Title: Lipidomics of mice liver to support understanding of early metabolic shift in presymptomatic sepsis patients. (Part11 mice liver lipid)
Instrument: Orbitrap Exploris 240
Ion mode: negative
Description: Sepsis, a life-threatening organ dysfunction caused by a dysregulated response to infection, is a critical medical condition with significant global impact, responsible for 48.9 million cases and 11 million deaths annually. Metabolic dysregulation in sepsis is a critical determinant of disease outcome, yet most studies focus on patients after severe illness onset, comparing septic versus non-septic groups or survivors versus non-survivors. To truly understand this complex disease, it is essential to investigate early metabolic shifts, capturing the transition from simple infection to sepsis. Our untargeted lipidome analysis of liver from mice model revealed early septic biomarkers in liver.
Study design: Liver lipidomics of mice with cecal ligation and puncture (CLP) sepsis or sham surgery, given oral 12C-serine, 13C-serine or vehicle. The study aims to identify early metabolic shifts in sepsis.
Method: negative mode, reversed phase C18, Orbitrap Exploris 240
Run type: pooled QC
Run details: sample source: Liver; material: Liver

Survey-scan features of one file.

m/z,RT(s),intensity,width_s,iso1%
1096.524,609,3.8e5,18,-
982.539,609,2.4e5,16,64
1018.510,609,2.0e5,18,-
968.572,609,1.6e5,16,-
1007.164,610,1.5e6,12,-
1003.170,610,5.8e5,12,-
801.127,610,2.6e5,13,71
1034.554,610,2.2e5,16,-
1164.512,610,1.7e5,17,-
716.523,611,1.4e6,14,52
346.018,611,4.2e5,45,13
252.997,612,2.3e5,35,-
924.594,613,1.6e5,13,-
856.606,613,1.2e6,14,52
228.960,613,2.1e5,13,-
271.007,613,1.7e5,33,-
935.111,614,5.3e5,12,-
1061.139,614,3.9e5,9,99
953.122,615,1.3e6,13,90
936.112,615,5.1e5,12,87
1063.137,615,4.6e5,9,85
219.845,615,3.8e5,8,-
310.931,615,1.8e5,11,-
1139.153,615,5.7e5,10,101
1089.160,615,3.5e5,7,108
1113.137,615,2.0e5,9,-
1198.029,615,1.6e5,7,78
1187.135,616,4.4e5,8,99
304.914,617,8.4e5,13,-
242.943,617,4.0e5,11,-
440.889,617,2.5e5,10,-
221.843,617,2.2e5,7,-
938.110,617,3.7e5,10,53
926.081,617,2.6e5,5,68
917.186,619,1.2e6,6,79
977.165,619,4.8e5,6,83
288.936,619,2.8e5,14,-
372.901,619,2.1e5,10,-
903.152,619,4.5e5,5,72
998.084,620,2.4e5,8,-
1008.122,620,2.1e5,4,50
1166.121,621,3.9e5,21,-
943.184,621,3.4e5,7,89
1069.219,621,3.4e5,5,-
879.126,621,2.4e5,9,-
972.203,621,2.0e5,6,79
1014.090,621,1.7e5,6,-
995.078,622,2.7e5,9,-
1102.214,622,2.4e5,5,-
946.185,622,2.1e5,6,-
1111.106,622,1.7e5,5,-
903.517,623,6.5e5,17,-
1174.150,623,2.1e5,17,114
1068.221,623,2.0e5,6,-
1141.230,623,1.8e5,8,-
913.205,623,1.8e5,4,-
748.136,623,6.8e5,10,34
507.121,623,6.5e5,9,-
462.116,623,6.0e5,8,-
1032.470,623,4.7e5,18,43
954.458,623,2.7e5,6,-
1149.198,623,2.3e5,5,-
792.142,623,2.1e5,6,-
1013.090,623,1.8e5,5,-
892.484,623,1.8e5,6,-
789.144,624,6.4e5,9,-
889.196,624,5.9e5,8,89
865.509,624,4.0e5,12,-
1121.137,624,3.6e5,16,-
892.605,624,3.5e5,10,-
996.080,624,3.2e5,9,79
223.022,624,3.0e5,3,-
918.486,624,2.5e5,6,-
1030.169,624,2.4e5,17,81
980.458,624,2.0e5,6,-
673.098,624,1.8e5,5,-
852.515,624,1.8e5,8,-
1011.201,625,6.2e5,10,-
1177.155,625,2.5e5,12,-
671.099,625,2.2e5,14,-
951.233,625,2.1e5,5,-
461.116,626,1.5e6,9,-
964.484,626,1.5e6,16,-
203.087,626,1.1e6,11,-
1026.367,626,7.1e5,4,-
201.071,626,4.9e5,11,-
1155.131,626,4.8e5,8,-
791.142,626,4.7e5,10,-
730.105,626,4.6e5,8,48
1025.436,626,3.5e5,5,-
966.490,626,3.3e5,11,-
825.500,626,3.1e5,14,-
1042.172,626,2.7e5,12,-
226.025,626,2.6e5,11,-
1066.262,626,2.6e5,7,-
829.534,626,2.3e5,11,-
1127.172,626,7.5e5,10,-
880.520,626,5.5e5,14,68
850.500,626,5.1e5,16,-
463.114,626,4.6e5,9,-
790.145,626,4.4e5,10,-
822.154,626,4.3e5,12,42
1086.246,626,2.6e5,7,99
227.493,626,2.1e5,13,-
851.510,627,4.7e5,15,-
1026.069,627,3.3e5,5,273
744.183,627,2.7e5,5,-
805.195,627,2.3e5,13,-
256.310,627,2.2e5,10,-
1063.232,627,2.1e5,7,-
256.809,627,2.0e5,6,-
1047.240,628,8.8e5,14,43
1050.251,628,5.4e5,14,-
1129.125,628,3.2e5,8,-
1150.130,628,3.0e5,16,-
256.318,628,2.7e5,11,-
256.817,628,2.7e5,10,-
257.067,628,2.3e5,10,-
806.195,628,2.2e5,4,-
299.043,628,7.0e5,12,-
1153.131,628,5.1e5,16,73
886.482,628,4.2e5,17,-
770.551,628,3.8e5,12,-
928.514,628,3.0e5,18,-
956.122,628,3.0e5,10,-
1156.131,628,2.9e5,12,-
948.508,628,2.5e5,14,-
1040.229,628,2.3e5,12,-
315.058,628,2.3e5,6,-
1131.126,628,2.2e5,10,-
854.591,628,1.8e5,3,-
298.046,629,1.3e6,11,-
1026.109,629,9.5e5,10,95
965.487,629,6.9e5,17,-
203.074,629,5.1e5,12,-
804.197,629,4.4e5,8,-
1060.231,629,4.1e5,12,-
1151.130,629,4.0e5,14,87
970.500,629,3.3e5,18,-
1043.176,629,2.8e5,6,-
1109.182,629,2.1e5,15,-
836.533,630,8.6e5,13,-
1137.246,630,6.0e5,5,73
729.177,630,4.8e5,9,68
826.496,630,3.4e5,14,-
1038.228,630,3.2e5,14,-
256.568,630,3.2e5,10,-
1139.136,630,2.9e5,12,-
902.513,630,1.1e6,16,-
864.506,630,7.7e5,14,-
824.497,630,6.6e5,16,-
1026.442,630,6.2e5,13,66
803.196,630,5.3e5,8,-
1025.437,630,4.6e5,4,-
951.143,630,4.0e5,10,86
1059.232,630,3.7e5,10,-
1164.122,630,3.4e5,21,-
914.472,630,3.0e5,14,-
317.072,630,2.6e5,12,-
256.560,630,2.5e5,10,-
1025.364,631,6.4e5,5,-
1123.137,631,5.2e5,13,-
1122.137,631,4.4e5,14,-
1061.230,631,3.9e5,14,91
242.056,631,3.3e5,11,-
421.226,631,2.4e5,8,-
951.233,631,2.4e5,6,-
918.488,631,1.7e5,8,-
742.539,632,7.9e5,16,54
1039.230,632,3.4e5,10,-
1071.219,632,2.3e5,8,-
1149.197,632,2.1e5,10,-
837.534,632,1.9e5,12,-
1119.136,632,7.0e5,21,-
1128.173,632,4.4e5,24,-
1108.183,632,2.2e5,16,-
877.213,632,1.8e5,7,-
1124.171,633,1.5e6,12,99
641.107,633,8.7e5,8,55
1167.121,633,3.1e5,21,-
1110.181,633,1.9e5,10,-
1137.139,633,1.9e5,7,-
1130.116,633,1.7e5,11,-
1147.198,634,7.1e5,10,61
1094.441,634,3.1e5,18,-
891.179,634,2.8e5,7,85
801.125,634,2.8e5,8,81
1175.159,634,2.5e5,11,101
1086.251,634,2.2e5,4,-
1100.458,634,1.8e5,7,-
1127.158,634,5.7e5,7,-
1033.473,634,2.5e5,7,-
1067.220,634,2.3e5,12,-
1163.203,634,2.2e5,11,83
1069.145,634,1.9e5,10,106
1120.136,635,3.7e5,21,-
1140.231,635,3.3e5,13,-
593.122,635,2.4e5,20,58
919.494,635,1.6e5,6,-
1145.199,635,6.1e5,12,99
1029.166,635,4.9e5,7,-
1165.122,635,3.9e5,19,-
1069.218,635,3.7e5,14,80
1168.119,635,2.2e5,8,62
1162.430,635,1.9e5,5,-
922.512,635,1.7e5,8,-
1014.200,636,4.0e5,10,-
879.128,636,3.2e5,10,69
943.184,636,3.0e5,8,75
860.541,636,2.5e5,10,-
1104.111,637,1.3e6,29,105
1118.137,637,1.0e6,24,-
1011.201,638,7.3e5,11,89
434.872,638,1.7e5,154,-
1005.165,638,1.6e5,22,-
804.105,639,5.0e5,11,-
805.104,639,4.6e5,11,58
584.526,639,2.7e5,9,43
875.145,639,8.0e5,13,-
877.139,639,6.3e5,12,67
288.936,639,3.1e5,155,18
803.104,641,6.6e5,11,-
1003.169,641,2.4e5,10,76
1001.171,641,1.8e5,10,93
1146.090,641,1.8e5,14,-
1129.176,643,3.2e5,9,58
778.338,649,2.7e5,12,-
801.126,651,3.8e5,9,75
705.512,651,2.6e5,9,47
743.139,652,1.2e6,10,69
256.955,652,1.1e6,35,-
493.242,652,6.6e5,19,28
940.484,652,5.3e5,12,-
777.473,652,3.8e5,10,53
210.950,653,1.1e6,43,-
891.176,653,5.1e5,9,89
878.513,653,4.3e5,12,58
1134.133,653,3.9e5,9,-
977.152,653,3.3e5,11,80
880.606,653,3.2e5,13,62
862.485,653,1.9e5,11,-
810.526,653,1.4e6,12,49
872.497,653,8.3e5,12,51
1131.132,653,5.1e5,9,112
299.002,653,4.7e5,37,-
818.591,653,3.1e5,13,45
1008.471,653,2.5e5,12,56
776.341,653,2.4e5,13,54
1199.120,653,1.8e5,11,112
1002.455,653,1.6e5,13,53
946.501,653,1.6e5,10,52
941.488,654,2.6e5,13,38
840.507,654,2.4e5,11,47
935.111,654,1.8e5,12,87
953.122,655,1.1e6,11,88
1133.133,655,5.8e5,9,-
924.594,655,3.4e5,13,55
346.018,655,2.9e5,23,19
800.497,655,2.6e5,12,-
1135.132,655,2.3e5,10,52
1201.119,655,2.1e5,10,71
231.932,655,2.0e5,8,-
252.996,655,1.9e5,19,-
986.564,655,1.8e5,14,58
221.025,656,6.7e5,22,-
219.845,656,4.5e5,102,-
249.978,657,2.9e5,5,-
221.842,657,2.7e5,106,-
235.926,657,2.5e5,6,-
239.949,657,1.9e5,5,-
751.547,657,2.4e5,11,33
1071.167,658,1.2e6,11,99
1139.154,659,4.8e5,15,94
1063.137,659,3.4e5,25,80
1061.138,659,3.0e5,24,88
750.544,659,4.8e5,12,-
1088.158,659,3.1e5,28,97
769.557,660,2.3e5,15,-
774.544,661,6.8e5,11,51
341.049,661,3.4e5,149,15
1113.137,661,1.7e5,20,-
790.596,665,1.8e5,17,49
1187.136,669,3.6e5,23,103
1198.030,669,2.2e5,13,83
804.553,671,2.5e5,11,56
868.607,673,2.8e5,13,59
1071.168,677,5.1e5,12,102
215.868,677,3.2e5,3,-
249.978,677,3.0e5,3,-
207.837,677,3.0e5,69,-
205.840,677,2.9e5,66,-
239.949,677,2.5e5,3,-
225.897,677,2.2e5,3,-
229.921,677,1.7e5,3,-
988.046,680,1.5e6,7,64
986.049,680,1.2e6,7,80
996.077,680,9.6e5,3,81
978.018,680,4.1e5,7,64
1006.105,680,4.1e5,3,85
249.978,680,3.8e5,3,-
235.926,680,3.5e5,3,-
1010.129,680,2.5e5,7,84
976.018,680,2.4e5,7,90
239.949,680,2.1e5,3,-
977.153,682,1.6e6,11,85
861.184,682,3.3e5,11,75
949.158,683,3.9e5,13,80
815.178,683,2.7e5,10,79
780.554,693,3.4e5,15,-
893.155,693,2.1e5,11,78
781.558,695,1.8e5,15,-
1061.138,699,1.6e5,21,-
844.607,700,4.5e5,15,53
1113.136,700,1.6e5,14,-
1139.153,701,1.7e5,24,92
1062.139,701,1.7e5,14,104
953.121,701,2.7e5,19,-
792.554,702,3.8e5,12,57
768.554,704,9.5e5,12,50
1025.162,705,1.5e6,19,95
955.121,705,2.1e5,17,-
954.122,705,2.1e5,20,-
1187.136,705,1.9e5,17,97
1028.160,706,8.7e5,19,59
750.544,713,6.8e5,13,49
1231.192,713,2.2e5,13,85
1116.212,713,1.9e5,12,97
1115.212,713,1.7e5,10,-
882.622,714,1.7e5,14,52
1141.149,714,1.6e5,32,74
1057.225,717,2.3e5,14,93
1094.201,719,1.7e5,13,-
803.628,719,3.9e5,13,-
829.643,721,4.8e5,14,49
896.154,721,3.0e5,12,50
804.631,721,2.2e5,13,-
965.195,723,8.5e5,14,91
780.555,723,7.0e5,12,49
1029.193,723,6.6e5,9,97
893.155,723,6.5e5,11,79
1083.180,723,3.3e5,11,49
1099.170,723,3.2e5,11,95
1102.087,723,2.8e5,11,-
876.145,723,2.3e5,12,82
1017.198,723,1.9e5,10,52
1003.170,723,8.4e5,11,67
1001.172,723,7.2e5,11,91
1079.188,723,6.8e5,11,94
1138.064,723,2.9e5,13,86
1024.179,723,2.6e5,11,-
875.145,723,2.5e5,14,-
1100.089,723,2.1e5,11,102
803.104,723,2.0e5,13,77
1052.188,723,1.7e5,16,-
1128.042,723,1.6e5,11,-
1127.169,724,9.4e5,12,95
1092.060,724,3.2e5,11,86
1091.063,724,2.2e5,11,-
1136.066,724,2.2e5,14,86
1090.060,724,1.8e5,11,-
1028.182,725,6.7e5,7,-
1082.186,725,4.5e5,12,-
1103.087,725,1.8e5,11,-
1051.186,726,2.1e5,15,-
806.592,727,2.6e5,15,-
954.122,727,2.2e5,17,94
1053.184,727,1.8e5,17,-
1189.135,729,1.6e5,13,53
1233.183,734,2.5e5,13,67
1161.219,735,2.1e5,13,107
1231.191,736,3.0e5,13,89
1153.187,736,2.1e5,13,75
1115.211,737,2.2e5,15,108
1046.125,748,1.7e6,14,-
1048.123,748,9.0e5,15,61
1056.154,748,7.4e5,14,-
1034.096,748,4.6e5,15,-
1037.095,748,4.8e5,14,103
1066.191,748,1.7e5,10,54
1085.214,749,3.1e5,10,76
1057.158,750,4.9e5,13,64
1141.136,750,3.8e5,14,-
1139.155,750,2.2e5,12,95
1144.131,750,2.0e5,16,-
1044.126,750,1.3e6,14,76
1047.125,750,1.1e6,14,-
1036.095,750,6.9e5,15,-
855.659,750,4.9e5,13,54
900.594,750,3.6e5,15,56
1049.279,750,2.4e5,12,84
1064.191,750,2.1e5,10,94
963.269,750,1.9e5,10,88
1025.162,751,1.4e6,12,95
1054.157,751,7.3e5,14,93
1007.236,751,5.7e5,13,85
1062.138,751,2.1e5,12,-
962.564,751,2.0e5,16,51
1088.150,751,1.6e5,13,79
1142.135,752,3.4e5,14,-
1063.137,752,2.7e5,12,-
